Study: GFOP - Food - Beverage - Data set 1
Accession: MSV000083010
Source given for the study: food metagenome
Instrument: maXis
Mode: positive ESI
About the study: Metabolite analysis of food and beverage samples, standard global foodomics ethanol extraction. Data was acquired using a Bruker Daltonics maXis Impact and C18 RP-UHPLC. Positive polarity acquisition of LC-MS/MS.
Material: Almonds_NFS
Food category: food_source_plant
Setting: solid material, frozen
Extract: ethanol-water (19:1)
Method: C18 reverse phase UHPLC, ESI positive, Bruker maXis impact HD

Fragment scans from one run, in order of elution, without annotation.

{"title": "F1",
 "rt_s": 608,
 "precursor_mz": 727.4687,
 "masses": [727.4715, 724.4967, 705.4744, 704.9720, 704.4670, 631.5593, 627.5244, 627.4606, 626.5127, 603.5315, 359.2041, 184.0705],
 "heights": [100, 3, 5, 4, 8, 3, 3, 3, 2, 5, 2, 10]}

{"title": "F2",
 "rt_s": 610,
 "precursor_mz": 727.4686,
 "masses": [727.4709, 724.4891, 704.9664, 704.4703, 631.5649, 626.5152, 605.5369, 604.5485, 603.5321, 184.0738],
 "heights": [100, 3, 6, 7, 2, 3, 3, 4, 2, 12]}

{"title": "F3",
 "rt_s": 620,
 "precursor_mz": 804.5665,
 "masses": [802.5855, 795.5355, 784.5920, 749.5123, 737.5020, 680.4642, 679.4694, 660.6036, 625.5076, 622.4227, 621.4184, 564.3788, 563.3773, 505.3337, 447.2962, 389.2501, 371.2386, 313.2002, 233.1711, 186.1233, 185.0752, 184.0732, 175.1325, 157.1240, 157.1025, 146.9806, 117.0917, 115.0755],
 "heights": [6, 4, 5, 5, 5, 5, 6, 4, 6, 4, 5, 4, 11, 10, 10, 9, 3, 5, 8, 6, 4, 100, 6, 4, 4, 7, 9, 4]}

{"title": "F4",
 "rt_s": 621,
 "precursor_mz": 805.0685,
 "masses": [802.5978, 795.5422, 785.5864, 784.5781, 749.5074, 737.4975, 680.4664, 679.4590, 661.6105, 660.5981, 622.4224, 621.4117, 563.3753, 561.3567, 505.3376, 447.2923, 445.2798, 389.2530, 331.2075, 313.1979, 233.1751, 186.1246, 185.0769, 184.0740, 175.1323, 146.9834, 117.0922, 115.0773],
 "heights": [5, 5, 7, 7, 5, 8, 5, 8, 5, 7, 5, 7, 8, 4, 10, 13, 5, 12, 7, 6, 6, 5, 9, 100, 10, 8, 10, 5]}

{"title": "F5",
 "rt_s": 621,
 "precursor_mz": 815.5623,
 "masses": [815.5607, 813.6289, 812.6178, 687.6254, 680.4650, 675.6346, 604.5332, 603.5388, 535.4201, 534.4203, 533.4219, 505.3355, 337.1096, 186.1240, 185.0760, 184.0728],
 "heights": [100, 2, 3, 2, 2, 2, 2, 3, 2, 5, 9, 2, 1, 1, 2, 44]}

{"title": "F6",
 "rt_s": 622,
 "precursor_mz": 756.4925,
 "masses": [756.4917, 185.0775, 184.0731],
 "heights": [19, 3, 100]}

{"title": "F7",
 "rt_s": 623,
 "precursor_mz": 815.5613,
 "masses": [815.5582, 813.6370, 813.4835, 812.6044, 688.6290, 687.6241, 675.6256, 631.5630, 621.4185, 605.5444, 604.5282, 603.5289, 534.4242, 533.4239, 505.3523, 447.2968, 265.2488, 215.1514, 184.0729, 157.1061, 149.1312, 124.9975],
 "heights": [100, 2, 2, 4, 2, 2, 4, 2, 2, 2, 2, 3, 5, 12, 3, 3, 2, 2, 76, 2, 2, 2]}

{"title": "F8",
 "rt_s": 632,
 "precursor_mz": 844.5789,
 "masses": [844.5801, 737.4961, 577.5223, 564.5361, 562.5298, 447.2883, 331.2041, 186.1204, 184.0733, 117.0858, 99.0812, 87.0440],
 "heights": [100, 3, 1, 2, 3, 1, 2, 2, 4, 2, 2, 1]}

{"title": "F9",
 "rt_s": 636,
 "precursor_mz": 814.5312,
 "masses": [814.5341, 812.6353, 812.5717, 792.5431, 792.0372, 791.5253, 687.6305, 676.6283, 604.5382, 603.5416, 591.3683, 534.4243, 533.4203, 533.3488, 475.2874, 417.2439, 195.1344, 184.0727, 177.1225],
 "heights": [100, 1, 2, 1, 1, 2, 2, 1, 2, 2, 2, 2, 8, 2, 2, 2, 2, 16, 1]}

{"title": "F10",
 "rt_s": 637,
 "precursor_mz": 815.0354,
 "masses": [815.0338, 792.0341, 791.5319, 766.4949, 765.5118, 687.6228, 604.5396, 603.5375, 591.3695, 534.4265, 533.4204, 533.3325, 475.2888, 203.1291, 184.0720, 149.1317, 87.0454],
 "heights": [100, 2, 3, 1, 1, 1, 2, 1, 2, 3, 10, 3, 3, 2, 19, 2, 2]}

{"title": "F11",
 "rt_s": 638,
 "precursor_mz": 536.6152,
 "masses": [536.6129, 489.8130, 482.5425, 363.1696, 307.1121, 299.3074, 283.2872, 282.2799, 263.2571, 262.2527, 250.2484],
 "heights": [100, 2, 2, 2, 5, 5, 3, 14, 3, 20, 4]}

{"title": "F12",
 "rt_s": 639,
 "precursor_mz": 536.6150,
 "masses": [536.6138, 534.5605, 363.1779, 300.3088, 299.3027, 282.2802, 281.2964, 270.3123, 262.2501],
 "heights": [100, 4, 9, 3, 3, 20, 4, 2, 12]}

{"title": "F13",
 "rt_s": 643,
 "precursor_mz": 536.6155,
 "masses": [536.6113, 534.5685, 497.2774, 471.7903, 426.8003, 363.1666, 299.3025, 284.3317, 282.2794, 281.2971, 280.2612, 262.2527, 256.2637],
 "heights": [100, 5, 3, 2, 3, 4, 5, 3, 15, 3, 3, 14, 3]}

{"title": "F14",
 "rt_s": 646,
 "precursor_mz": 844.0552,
 "masses": [844.0553, 842.0810, 841.5926, 823.5522, 820.5579, 765.4991, 707.4606, 650.4153, 649.4016, 600.5045, 599.5041, 591.3786, 562.5161, 533.3303, 475.2872, 417.2457, 261.1649, 229.1468, 203.1256, 200.1250, 157.1229, 87.0462],
 "heights": [100, 2, 1, 1, 2, 2, 2, 1, 1, 3, 5, 3, 2, 3, 1, 2, 1, 2, 1, 2, 1, 2]}

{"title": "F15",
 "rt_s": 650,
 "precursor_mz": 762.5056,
 "masses": [762.5016, 760.5861, 721.4644, 720.4700, 719.4655, 639.4966, 623.4977, 622.4936, 621.4856, 621.4146, 603.5345, 601.5099, 600.5070, 599.5010, 599.4124, 577.5200, 457.2304, 440.2231, 439.2206, 339.2912, 337.2737, 185.0746, 184.0730, 182.0193, 164.0086, 124.9987, 120.9667, 95.0872],
 "heights": [81, 9, 8, 17, 49, 5, 5, 37, 71, 3, 4, 6, 16, 35, 4, 4, 7, 3, 13, 4, 4, 8, 100, 5, 80, 5, 31, 5]}

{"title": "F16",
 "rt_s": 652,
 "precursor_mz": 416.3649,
 "masses": [416.3647, 205.1211, 192.1110, 191.1066, 177.0920, 164.0826, 152.0805, 151.0750, 150.0675, 123.0808, 122.0704],
 "heights": [32, 3, 3, 21, 5, 4, 13, 100, 30, 3, 3]}

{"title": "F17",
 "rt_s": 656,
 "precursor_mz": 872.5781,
 "masses": [872.5740, 870.7369, 870.6135, 850.0770, 765.5014, 707.4561, 649.4187, 591.3763, 533.3314, 475.2810, 417.2468, 359.2127, 184.0733, 87.0455],
 "heights": [100, 1, 2, 2, 1, 3, 2, 2, 2, 3, 2, 1, 4, 1]}

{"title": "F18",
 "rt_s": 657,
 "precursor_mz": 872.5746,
 "masses": [872.5753, 870.6102, 870.0983, 850.0817, 849.5728, 823.5583, 765.4915, 707.4539, 649.4234, 592.3687, 591.3696, 533.3331, 475.2809, 417.2502, 359.2056, 261.1658, 258.1664, 229.1405, 203.1269, 200.1255, 184.0732, 157.1214, 87.0442],
 "heights": [100, 1, 2, 2, 2, 1, 3, 2, 2, 1, 2, 3, 2, 3, 2, 1, 1, 1, 2, 1, 5, 1, 1]}

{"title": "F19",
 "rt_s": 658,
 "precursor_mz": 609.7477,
 "masses": [609.7476, 607.5235, 607.3914, 606.6258, 563.5579, 389.2417, 310.3096, 297.2919, 280.2654, 277.2171],
 "heights": [100, 6, 5, 5, 6, 5, 6, 7, 12, 7]}

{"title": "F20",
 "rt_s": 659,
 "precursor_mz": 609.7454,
 "masses": [609.7443, 308.2963],
 "heights": [100, 10]}

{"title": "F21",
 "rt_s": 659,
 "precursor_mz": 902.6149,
 "masses": [902.6215, 900.6522, 738.5067, 737.4811, 679.4688, 601.5148, 563.3745, 505.3487, 447.2914, 244.1660, 186.1243, 175.1314],
 "heights": [100, 2, 2, 2, 2, 3, 2, 2, 3, 2, 2, 2]}

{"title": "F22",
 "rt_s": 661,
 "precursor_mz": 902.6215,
 "masses": [902.6218, 679.4649, 621.4249, 603.5670, 601.4983, 273.1927],
 "heights": [100, 2, 2, 3, 3, 3]}

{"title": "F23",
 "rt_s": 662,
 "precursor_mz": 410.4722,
 "masses": [410.4721, 408.4216, 296.3302, 270.3185, 242.2857, 214.2535, 186.2199, 156.1393, 71.0866],
 "heights": [100, 14, 1, 1, 2, 1, 1, 4, 1]}

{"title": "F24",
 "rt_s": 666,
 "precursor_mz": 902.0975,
 "masses": [902.0969, 900.1209, 899.6276, 881.5724, 879.0779, 878.6028, 765.4879, 707.4596, 649.4076, 601.5131, 592.3736, 591.3704, 533.3335, 475.2875, 417.2477, 157.1213, 99.0794, 87.0440],
 "heights": [100, 2, 3, 1, 2, 2, 2, 3, 3, 2, 1, 2, 2, 2, 2, 2, 1, 1]}

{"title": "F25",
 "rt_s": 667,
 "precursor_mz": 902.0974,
 "masses": [902.0980, 900.1194, 899.6340, 899.1150, 879.1036, 878.5982, 823.5399, 765.5015, 707.4622, 649.4008, 591.3648, 533.3234, 475.2957, 417.2538, 229.1438, 203.1301, 87.0446],
 "heights": [100, 2, 2, 2, 1, 2, 2, 3, 2, 2, 1, 2, 1, 2, 2, 2, 1]}

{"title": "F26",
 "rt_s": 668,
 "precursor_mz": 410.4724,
 "masses": [410.4724, 408.4202, 270.2814, 242.2802, 242.2475, 214.2619, 186.2207, 186.1847, 172.1674, 158.1890, 156.1395, 88.0761, 71.0872],
 "heights": [100, 2, 1, 2, 2, 1, 2, 3, 1, 1, 1, 1, 1]}

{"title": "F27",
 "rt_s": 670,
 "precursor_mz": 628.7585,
 "masses": [628.7604, 625.4100, 625.3082, 375.2493, 313.2043],
 "heights": [100, 3, 4, 4, 3]}

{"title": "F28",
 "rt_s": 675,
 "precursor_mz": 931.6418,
 "masses": [931.6342, 929.6656, 762.5067, 649.4156, 603.5386, 601.5293, 447.2924, 200.1185, 186.1261, 117.0894],
 "heights": [100, 3, 4, 3, 3, 2, 2, 2, 3, 2]}

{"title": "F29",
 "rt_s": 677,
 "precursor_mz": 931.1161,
 "masses": [931.1177, 929.1343, 928.6339, 881.5686, 823.5349, 765.4982, 707.4523, 649.4215, 592.3689, 591.3759, 534.3306, 533.3316, 475.2889, 417.2453, 200.1162, 175.1340, 87.0465],
 "heights": [100, 1, 2, 1, 3, 3, 2, 2, 1, 3, 2, 1, 3, 2, 2, 1, 2]}

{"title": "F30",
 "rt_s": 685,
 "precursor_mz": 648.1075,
 "masses": [648.4417, 648.1072, 647.7667, 647.4261],
 "heights": [97, 100, 11, 15]}
